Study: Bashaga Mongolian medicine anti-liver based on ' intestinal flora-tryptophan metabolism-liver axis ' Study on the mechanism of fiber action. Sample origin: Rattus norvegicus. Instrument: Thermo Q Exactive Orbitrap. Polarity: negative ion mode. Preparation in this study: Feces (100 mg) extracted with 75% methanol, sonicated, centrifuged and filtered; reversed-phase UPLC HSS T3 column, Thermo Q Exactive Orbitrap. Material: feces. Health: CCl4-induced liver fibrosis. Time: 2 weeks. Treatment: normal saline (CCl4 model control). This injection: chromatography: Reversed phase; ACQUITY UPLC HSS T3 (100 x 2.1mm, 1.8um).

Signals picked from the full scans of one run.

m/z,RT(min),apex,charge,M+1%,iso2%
389.2697,8.27,7.8e4,-,-,-
221.8420,8.27,7.2e4,-,-,-
252.9161,8.27,7.2e4,-,-,-
234.8554,8.27,6.9e4,-,-,-
259.8776,8.27,5.9e4,-,-,-
489.8237,8.27,2.8e4,-,-,-
142.8748,8.27,2.7e4,-,-,-
375.8313,8.27,1.9e4,-,-,-
507.3167,8.30,2.1e5,1,30,-
456.0697,8.30,8.6e4,-,-,-
225.8969,8.30,7.3e4,-,-,-
441.1574,8.30,4.4e4,-,-,-
371.2257,8.30,4.0e4,-,-,-
244.8843,8.30,3.1e4,-,-,-
484.7898,8.30,2.6e4,-,-,-
487.3066,8.30,2.1e4,-,-,-
223.9113,8.30,2.0e4,-,-,-
395.7804,8.30,1.8e4,-,-,-
450.2684,8.34,1.8e5,-,-,-
493.2632,8.34,4.9e4,-,-,-
221.5865,8.34,4.3e4,-,-,-
487.3428,8.34,3.5e4,-,-,-
261.8508,8.34,2.8e4,-,-,-
774.4965,8.34,2.8e4,-,-,-
966.5753,8.34,2.1e4,-,-,-
477.1948,8.37,2.8e5,-,-,-
554.3177,8.37,2.8e5,-,-,-
450.2991,8.37,1.6e5,1,30,-
470.3122,8.37,1.5e5,-,-,-
480.3094,8.37,1.4e5,-,-,-
527.3017,8.37,1.2e5,-,-,-
338.8587,8.37,1.1e5,-,-,-
502.1349,8.37,1.0e5,-,-,-
471.3480,8.37,9.4e4,-,-,-
491.3216,8.37,7.7e4,-,-,-
461.3633,8.37,6.1e4,-,-,-
475.3427,8.37,5.4e4,-,-,-
305.1757,8.37,5.2e4,-,-,-
229.9156,8.37,4.6e4,-,-,-
535.3094,8.37,4.3e4,-,-,-
362.7836,8.37,3.8e4,-,-,-
269.9064,8.37,3.7e4,-,-,-
343.8933,8.37,2.8e4,-,-,-
358.8409,8.37,2.5e4,-,-,-
316.7785,8.37,2.5e4,-,-,-
344.8648,8.37,2.4e4,-,-,-
310.8640,8.37,2.3e4,-,-,-
232.9314,8.37,2.3e4,-,-,-
539.3047,8.37,2.2e4,-,-,-
399.2533,8.41,4.7e5,1,21,-
432.2787,8.41,4.0e5,-,-,-
106.0398,8.41,2.9e5,-,-,-
647.3621,8.41,2.3e5,1,34,-
279.2328,8.41,2.1e5,-,-,-
299.7302,8.41,1.8e5,-,-,-
207.8361,8.41,1.8e5,-,-,-
318.0694,8.41,1.5e5,-,-,-
265.1809,8.41,1.5e5,-,-,-
469.2570,8.41,1.3e5,-,-,-
433.2957,8.41,1.2e5,-,-,-
328.0984,8.41,1.2e5,-,-,-
161.8488,8.41,6.6e4,-,-,-
163.8459,8.41,5.7e4,-,-,-
290.8537,8.41,5.1e4,-,-,-
698.9094,8.41,4.9e4,-,-,-
228.9043,8.41,4.7e4,-,-,-
246.8637,8.41,4.7e4,-,-,-
134.8956,8.41,4.3e4,-,-,-
191.1070,8.41,4.3e4,-,-,-
180.8302,8.41,4.2e4,-,-,-
494.7895,8.41,4.0e4,-,-,-
383.9567,8.41,3.4e4,-,-,-
377.2156,8.41,3.1e4,-,-,-
351.1848,8.41,2.9e4,-,-,-
207.1021,8.41,2.8e4,-,-,-
304.8693,8.41,2.7e4,-,-,-
185.9254,8.41,2.5e4,-,-,-
165.8430,8.41,2.5e4,-,-,-
525.3797,8.41,2.2e4,-,-,-
339.2540,8.45,4.1e5,-,-,-
257.2121,8.45,3.2e5,-,-,-
431.3165,8.45,3.1e5,-,-,-
407.2806,8.45,4.3e4,-,-,-
499.3097,8.45,3.9e4,-,-,-
125.8978,8.45,3.1e4,-,-,-
541.3192,8.45,2.9e4,-,-,-
469.3321,8.45,2.3e4,-,-,-
458.0663,8.48,1.0e5,-,-,-
232.8583,8.48,8.9e4,-,-,-
371.2436,8.48,6.6e4,-,-,-
411.8808,8.48,3.9e4,-,-,-
465.7864,8.48,3.8e4,-,-,-
533.3844,8.48,3.0e4,-,-,-
221.0806,8.48,2.9e4,-,-,-
315.2542,8.48,2.6e4,-,-,-
495.2783,8.48,2.5e4,-,-,-
131.0701,8.48,2.3e4,-,-,-
342.2648,8.52,4.6e5,1,23,-
395.1529,8.52,1.3e5,-,-,-
271.2278,8.52,1.2e5,-,-,-
456.0697,8.52,9.5e4,-,-,-
424.1555,8.52,6.3e4,-,-,-
340.8546,8.52,3.7e4,-,-,-
116.9227,8.52,3.7e4,-,-,-
410.2525,8.52,2.9e4,-,-,-
401.0881,8.52,2.7e4,-,-,-
267.9280,8.52,2.4e4,-,-,-
439.2465,8.55,3.9e5,1,20,-
475.2154,8.55,2.2e5,-,-,-
536.1319,8.55,2.2e5,-,-,-
463.3794,8.55,1.6e5,1,31,-
421.2960,8.55,1.4e5,-,-,-
353.2154,8.55,7.7e4,-,-,-
241.7931,8.55,6.3e4,-,-,-
235.8196,8.55,6.2e4,-,-,-
179.8409,8.55,5.3e4,-,-,-
347.2592,8.55,4.2e4,-,-,-
277.7700,8.55,3.9e4,-,-,-
225.1492,8.55,3.8e4,-,-,-
621.4364,8.55,3.7e4,-,-,-
279.7671,8.55,3.2e4,-,-,-
117.0181,8.55,2.8e4,-,-,-
429.3007,8.55,2.5e4,-,-,-
116.9613,8.55,2.3e4,-,-,-
496.1029,8.55,2.2e4,-,-,-
215.0012,8.55,2.0e4,-,-,-
116.9197,8.59,4.0e5,-,-,-
521.2204,8.59,3.2e5,1,31,-
538.1287,8.59,2.1e5,-,-,-
623.4522,8.59,7.3e4,1,41,-
331.2313,8.59,4.2e4,-,-,-
243.7903,8.59,4.1e4,-,-,-
513.2884,8.59,3.6e4,-,-,-
508.3725,8.59,3.6e4,-,-,-
328.9041,8.59,2.8e4,-,-,-
174.8630,8.59,2.6e4,-,-,-
459.3479,8.63,2.5e5,-,-,-
459.3117,8.63,1.1e5,-,-,-
601.4107,8.63,9.9e4,-,-,-
235.8436,8.63,3.6e4,-,-,-
295.9223,8.63,3.4e4,-,-,-
337.1997,8.66,2.6e5,-,-,-
295.2277,8.66,1.7e5,-,-,-
550.3175,8.66,4.2e4,-,-,-
284.8411,8.66,3.6e4,-,-,-
201.8583,8.66,3.1e4,-,-,-
503.3386,8.66,2.7e4,-,-,-
215.9932,8.66,2.2e4,-,-,-
250.1446,8.70,2.3e5,-,-,-
479.3379,8.70,1.6e5,1,30,-
476.1185,8.70,1.6e5,-,-,-
548.2969,8.70,1.0e5,-,-,-
435.3481,8.70,4.5e4,-,-,-
442.1890,8.70,4.3e4,-,-,-
776.5116,8.70,3.6e4,-,-,-
489.3585,8.70,3.2e4,-,-,-
461.3274,8.74,1.6e5,1,26,-
580.3337,8.74,1.5e5,-,-,-
461.1718,8.74,7.3e4,-,-,-
749.4589,8.74,6.4e4,-,-,-
443.2430,8.74,6.4e4,-,-,-
467.1716,8.77,4.4e5,-,-,-
444.1814,8.77,4.2e5,1,21,-
464.0942,8.77,3.9e5,-,-,-
447.1895,8.77,3.7e5,-,-,-
442.1655,8.77,3.2e5,-,-,-
499.1092,8.77,3.1e5,-,-,-
440.1871,8.77,2.9e5,-,-,-
420.1553,8.77,2.8e5,-,-,-
398.1762,8.77,2.5e5,-,-,-
451.1426,8.77,2.3e5,-,-,-
138.8889,8.77,2.1e5,-,-,-
205.8390,8.77,2.0e5,-,-,-
449.1851,8.77,1.9e5,-,-,-
433.2958,8.77,1.8e5,-,-,-
436.1494,8.77,1.8e5,-,-,-
354.1875,8.77,1.7e5,-,-,-
491.3381,8.77,1.7e5,-,-,-
457.2956,8.77,1.5e5,-,-,-
451.3277,8.77,1.5e5,-,-,-
443.3170,8.77,1.5e5,-,-,-
416.1732,8.77,1.4e5,-,-,-
177.8439,8.77,1.4e5,-,-,-
428.1175,8.77,1.3e5,-,-,-
179.8408,8.77,9.8e4,-,-,-
567.0962,8.77,9.5e4,-,-,-
162.9127,8.77,9.1e4,-,-,-
507.3689,8.77,8.6e4,-,-,-
387.2906,8.77,8.6e4,-,-,-
226.8298,8.77,7.9e4,-,-,-
270.7783,8.77,7.2e4,-,-,-
126.8798,8.77,5.9e4,-,-,-
545.1141,8.81,4.7e5,1,21,33
412.3431,8.81,4.6e5,-,-,-
118.8984,8.81,4.4e5,-,-,-
155.8646,8.81,4.0e5,-,-,-
234.8194,8.81,3.7e5,-,-,-
193.8147,8.81,3.4e5,-,-,-
595.2364,8.81,3.0e5,-,-,-
213.8825,8.81,2.5e5,-,-,-
